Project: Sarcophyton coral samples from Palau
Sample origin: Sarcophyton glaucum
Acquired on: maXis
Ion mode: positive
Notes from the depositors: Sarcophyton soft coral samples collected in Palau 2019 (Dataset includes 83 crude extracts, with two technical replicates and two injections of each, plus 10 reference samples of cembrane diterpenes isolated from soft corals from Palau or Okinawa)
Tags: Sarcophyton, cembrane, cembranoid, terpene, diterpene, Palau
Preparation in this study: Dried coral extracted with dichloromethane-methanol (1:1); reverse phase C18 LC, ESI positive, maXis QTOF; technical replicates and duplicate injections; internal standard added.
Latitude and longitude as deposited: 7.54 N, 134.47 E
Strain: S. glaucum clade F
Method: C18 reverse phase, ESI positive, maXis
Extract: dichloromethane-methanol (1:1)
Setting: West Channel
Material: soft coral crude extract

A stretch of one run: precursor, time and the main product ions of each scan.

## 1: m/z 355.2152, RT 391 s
355.212 100
353.196 3
299.217 4
230.123 4
220.919 6
213.037 5
159.096 7
143.057 4
135.090 4
105.039 6
90.946 5

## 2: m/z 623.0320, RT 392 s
623.032 100
558.016 29
541.008 9
540.003 80
477.986 31
475.990 17
457.979 6
455.982 15
415.965 11
413.969 10
393.963 19
353.946 5
351.950 7
331.943 8
289.931 4

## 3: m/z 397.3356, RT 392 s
395.183 5
380.321 5
373.253 5
361.319 6
355.246 4
343.181 10
341.201 6
336.317 5
309.162 13
291.149 4
239.040 4
209.113 4
161.109 7
159.090 4
157.079 6
148.989 4
116.062 6
115.057 100
113.042 5
97.071 4
95.053 8
70.029 14

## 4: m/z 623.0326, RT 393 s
623.032 100
558.015 27
541.007 10
540.004 85
478.984 5
477.985 28
475.990 20
457.978 7
455.984 13
415.966 12
413.969 13
395.959 4
393.962 17
351.949 8
331.942 9
290.915 4
289.931 6

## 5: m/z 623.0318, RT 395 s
623.031 100
558.013 24
541.008 10
540.004 73
477.986 31
475.990 15
457.979 4
455.983 12
415.965 11
413.970 12
395.958 4
393.962 16
373.957 4
351.950 6
331.942 6
289.930 4

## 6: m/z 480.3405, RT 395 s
480.340 10
462.329 4
406.300 3
327.333 6
326.331 16
310.327 3
309.322 26
308.319 100
172.999 3
154.986 4
98.953 5
98.065 5

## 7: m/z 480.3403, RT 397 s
480.340 11
462.329 4
406.299 4
327.336 4
326.330 17
310.330 3
309.322 27
308.319 100
259.929 3
154.986 6
98.953 2
98.065 4
97.069 2

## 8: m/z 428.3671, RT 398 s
428.367 100
370.293 4
369.290 20
267.254 5
144.076 11
109.072 1
85.998 4
84.995 74

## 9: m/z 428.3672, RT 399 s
428.367 100
370.296 4
369.290 20
267.253 5
144.076 13
85.999 5
84.995 100

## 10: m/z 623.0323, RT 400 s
623.032 100
558.016 22
541.006 10
540.004 73
477.986 28
475.988 13
457.982 4
455.982 16
415.967 9
413.970 11
393.963 17
351.950 6
331.943 7

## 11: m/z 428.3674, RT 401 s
428.367 94
370.292 4
369.291 19
267.253 4
144.076 12
85.998 4
84.995 100

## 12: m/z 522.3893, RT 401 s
522.388 100
241.085 3
240.082 35
224.088 3
185.055 5
184.052 84
181.005 24
166.040 7
124.972 29
105.079 5
104.076 69
98.952 2
86.063 16

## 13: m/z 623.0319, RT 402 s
623.032 100
558.015 27
541.008 9
540.004 83
478.982 4
477.985 30
475.988 18
457.980 5
455.982 16
415.965 12
413.969 10
395.958 4
393.963 19
352.936 4
351.951 6
331.942 10
289.929 5

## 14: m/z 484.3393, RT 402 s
484.338 100
440.280 4
410.298 8
409.293 14
361.317 10
360.316 44
327.335 4
309.327 7
308.315 4
285.099 3
279.948 4
253.177 2
237.150 3
220.154 3
206.132 4
163.051 3
150.065 9
146.984 12
145.977 2
129.046 3
119.057 2
104.075 3

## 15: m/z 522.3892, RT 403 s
522.389 96
520.257 3
519.258 5
241.087 2
240.083 33
185.053 8
184.052 100
181.004 30
166.039 9
124.972 34
105.079 5
104.076 82
86.063 20

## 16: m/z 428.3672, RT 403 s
428.367 100
370.293 5
369.292 20
367.181 2
311.281 2
267.254 8
144.077 14
109.070 3
98.953 3
85.998 6
84.995 85
81.037 2

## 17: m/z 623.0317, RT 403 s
623.032 100
558.015 25
541.006 7
540.004 80
478.986 4
477.986 30
475.990 17
457.978 4
455.983 15
415.966 12
413.968 10
393.963 17
351.950 7
331.944 7
289.929 5

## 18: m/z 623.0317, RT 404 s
623.032 100
558.015 27
541.005 10
540.004 81
477.984 32
475.990 16
457.978 4
455.983 13
415.966 10
413.969 10
393.964 18
353.944 4
351.951 5
331.941 9
323.186 5
289.931 5

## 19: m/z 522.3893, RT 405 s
522.389 94
520.257 4
519.257 14
493.821 2
479.122 7
359.178 7
347.181 4
341.166 14
264.252 4
241.086 4
240.083 39
224.091 3
185.056 8
184.051 100
181.004 30
166.039 3
124.972 25
105.080 10
104.076 81
93.037 5
91.020 3
86.063 14

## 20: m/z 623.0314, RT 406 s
623.032 100
558.014 28
541.009 8
540.004 87
477.985 28
475.990 14
457.979 5
455.983 16
415.966 9
413.969 10
393.962 17
351.950 7
333.940 4
331.942 10
289.929 6

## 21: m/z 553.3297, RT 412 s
553.330 66
237.147 41
235.131 40
223.131 47
221.113 45
211.128 100
209.112 53
197.112 50
196.105 58
195.096 56
193.080 41
183.095 51
181.079 40
171.094 61
169.078 61
157.077 66
155.060 40
145.075 51
143.060 46
133.074 49
121.072 51
119.057 48

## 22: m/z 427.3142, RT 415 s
381.310 7
270.180 8
269.174 29
267.160 10
247.225 9
187.090 10
175.090 8
173.075 22
161.074 14
159.092 7
159.056 7
149.106 11
147.091 7
147.055 15
136.093 10
135.090 73
135.053 11
133.074 8
122.040 8
121.073 7
121.036 100
107.056 7

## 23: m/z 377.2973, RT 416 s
377.297 27
359.285 2
193.138 2
180.124 12
179.121 100
123.052 8
109.035 3

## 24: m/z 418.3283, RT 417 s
355.331 23
354.327 100
337.319 11
336.315 46
108.017 13
90.004 3

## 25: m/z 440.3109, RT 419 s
440.310 100
421.263 6
377.315 7
376.310 26
362.292 2
361.313 2
360.314 9
359.287 2
306.232 2
301.205 2
269.132 2
223.129 2
211.129 1
194.095 2
184.051 3
176.084 3
166.059 6
152.043 14
147.091 2
125.018 3
124.010 3
119.055 2

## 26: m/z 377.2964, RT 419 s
377.297 100
359.283 8
339.185 4
335.248 6
322.236 12
321.231 69
303.221 9
179.120 36
173.111 4
149.108 3
137.069 9
135.090 4
135.054 7
133.074 7
124.057 9
123.052 82
121.072 5
119.056 4
109.072 4
109.034 6
107.055 4
95.054 4

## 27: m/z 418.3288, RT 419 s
400.287 3
399.278 8
355.331 21
354.327 100
343.189 5
337.321 6
336.316 48
331.210 5
249.059 3
227.161 3
160.096 3
131.057 3
125.104 3
121.036 3
119.059 3
109.018 4
108.018 17
98.942 3
97.035 4
95.055 3
93.037 2
90.003 5

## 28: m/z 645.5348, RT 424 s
643.473 6
627.523 5
522.523 13
521.507 39
520.506 99
519.490 14
518.490 33
504.499 5
503.499 43
502.496 100
501.481 7
500.480 34
343.213 5
341.198 5
325.200 5
281.253 8
280.250 40
265.258 20
264.254 78
263.239 7
262.239 21
121.072 7

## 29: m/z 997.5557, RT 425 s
997.557 100
995.541 24
994.586 1
932.615 1
791.577 1
790.567 2
705.346 1
695.327 2
681.371 1
679.328 4
661.347 1
373.198 1
359.210 1
342.133 1
340.209 1
339.183 1
226.932 1
104.074 1

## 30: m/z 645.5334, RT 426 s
643.435 6
522.518 23
521.508 44
520.507 100
519.494 11
518.489 30
504.504 8
503.497 36
502.495 86
501.481 10
500.479 33
497.195 16
325.203 5
281.255 6
280.249 34
265.258 12
264.254 85
263.242 6
262.238 25
256.246 5
121.073 8
95.054 6
